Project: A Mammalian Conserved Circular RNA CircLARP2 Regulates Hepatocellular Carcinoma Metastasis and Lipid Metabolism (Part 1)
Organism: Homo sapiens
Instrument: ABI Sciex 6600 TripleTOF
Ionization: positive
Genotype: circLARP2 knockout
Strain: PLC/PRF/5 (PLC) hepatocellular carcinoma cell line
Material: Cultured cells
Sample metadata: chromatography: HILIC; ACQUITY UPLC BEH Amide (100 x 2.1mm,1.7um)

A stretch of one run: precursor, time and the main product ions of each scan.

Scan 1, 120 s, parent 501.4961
MZ = 284.3018 RelativeIntensity = 6
MZ = 256.2628 RelativeIntensity = 100
MZ = 228.2333 RelativeIntensity = 6

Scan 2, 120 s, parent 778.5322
MZ = 778.5225 RelativeIntensity = 100
MZ = 772.5859 RelativeIntensity = 14
MZ = 719.4667 RelativeIntensity = 21
MZ = 637.5381 RelativeIntensity = 14
MZ = 637.5098 RelativeIntensity = 14
MZ = 595.4658 RelativeIntensity = 7
MZ = 393.2872 RelativeIntensity = 7
MZ = 387.2881 RelativeIntensity = 7
MZ = 387.2687 RelativeIntensity = 7
MZ = 184.0727 RelativeIntensity = 68

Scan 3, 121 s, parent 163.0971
MZ = 163.0949 RelativeIntensity = 100
MZ = 148.0727 RelativeIntensity = 50
MZ = 135.0551 RelativeIntensity = 75
MZ = 95.0841 RelativeIntensity = 25
MZ = 92.0490 RelativeIntensity = 25
MZ = 84.0434 RelativeIntensity = 25
MZ = 81.0635 RelativeIntensity = 25
MZ = 77.0371 RelativeIntensity = 50
MZ = 57.0720 RelativeIntensity = 50
MZ = 45.0297 RelativeIntensity = 25

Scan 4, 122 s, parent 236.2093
MZ = 218.1322 RelativeIntensity = 50
MZ = 208.1501 RelativeIntensity = 50
MZ = 188.1907 RelativeIntensity = 50
MZ = 165.0587 RelativeIntensity = 100
MZ = 104.0487 RelativeIntensity = 100
MZ = 103.0435 RelativeIntensity = 50
MZ = 98.0585 RelativeIntensity = 50
MZ = 87.0416 RelativeIntensity = 50

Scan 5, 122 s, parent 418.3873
MZ = 133.0782 RelativeIntensity = 100
MZ = 89.0604 RelativeIntensity = 100

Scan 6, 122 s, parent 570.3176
MZ = 371.2280 RelativeIntensity = 100
MZ = 371.2090 RelativeIntensity = 100
MZ = 327.2144 RelativeIntensity = 33
MZ = 184.0613 RelativeIntensity = 33
MZ = 177.1124 RelativeIntensity = 67
MZ = 133.0912 RelativeIntensity = 67
MZ = 104.1075 RelativeIntensity = 100
MZ = 89.0537 RelativeIntensity = 33

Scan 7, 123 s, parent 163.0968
MZ = 163.0930 RelativeIntensity = 100
MZ = 148.0880 RelativeIntensity = 40
MZ = 148.0743 RelativeIntensity = 60
MZ = 146.0702 RelativeIntensity = 40
MZ = 135.0582 RelativeIntensity = 40
MZ = 109.0717 RelativeIntensity = 40
MZ = 108.0599 RelativeIntensity = 40
MZ = 55.0519 RelativeIntensity = 20
MZ = 45.0353 RelativeIntensity = 40
MZ = 41.0383 RelativeIntensity = 20

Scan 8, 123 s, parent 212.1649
MZ = 195.0766 RelativeIntensity = 25
MZ = 153.0591 RelativeIntensity = 12
MZ = 150.0490 RelativeIntensity = 6
MZ = 128.0478 RelativeIntensity = 6
MZ = 125.0711 RelativeIntensity = 100
MZ = 119.0555 RelativeIntensity = 25
MZ = 94.0673 RelativeIntensity = 18
MZ = 93.0737 RelativeIntensity = 6
MZ = 77.0321 RelativeIntensity = 6
MZ = 70.0660 RelativeIntensity = 12

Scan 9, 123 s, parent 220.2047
MZ = 192.1515 RelativeIntensity = 67
MZ = 175.0965 RelativeIntensity = 67
MZ = 157.0749 RelativeIntensity = 100
MZ = 132.0879 RelativeIntensity = 67
MZ = 119.0310 RelativeIntensity = 33
MZ = 108.0804 RelativeIntensity = 67
MZ = 96.0870 RelativeIntensity = 33
MZ = 94.0632 RelativeIntensity = 33
MZ = 72.0775 RelativeIntensity = 33
MZ = 44.0515 RelativeIntensity = 33

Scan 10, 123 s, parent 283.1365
MZ = 151.0974 RelativeIntensity = 100
MZ = 151.0836 RelativeIntensity = 26
MZ = 150.0800 RelativeIntensity = 18
MZ = 139.0939 RelativeIntensity = 9
MZ = 136.0595 RelativeIntensity = 9
MZ = 89.0577 RelativeIntensity = 18
MZ = 83.0838 RelativeIntensity = 9
MZ = 69.0336 RelativeIntensity = 9
MZ = 45.0372 RelativeIntensity = 18
MZ = 45.0306 RelativeIntensity = 9

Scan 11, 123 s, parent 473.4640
MZ = 256.2560 RelativeIntensity = 100
MZ = 228.2354 RelativeIntensity = 75

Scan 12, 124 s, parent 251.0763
MZ = 137.0431 RelativeIntensity = 100
MZ = 119.0294 RelativeIntensity = 3
MZ = 110.0306 RelativeIntensity = 3
MZ = 98.9874 RelativeIntensity = 7
MZ = 98.9762 RelativeIntensity = 3
MZ = 88.0711 RelativeIntensity = 3
MZ = 88.0197 RelativeIntensity = 3
MZ = 59.0517 RelativeIntensity = 7
MZ = 59.0431 RelativeIntensity = 3
MZ = 41.0401 RelativeIntensity = 3
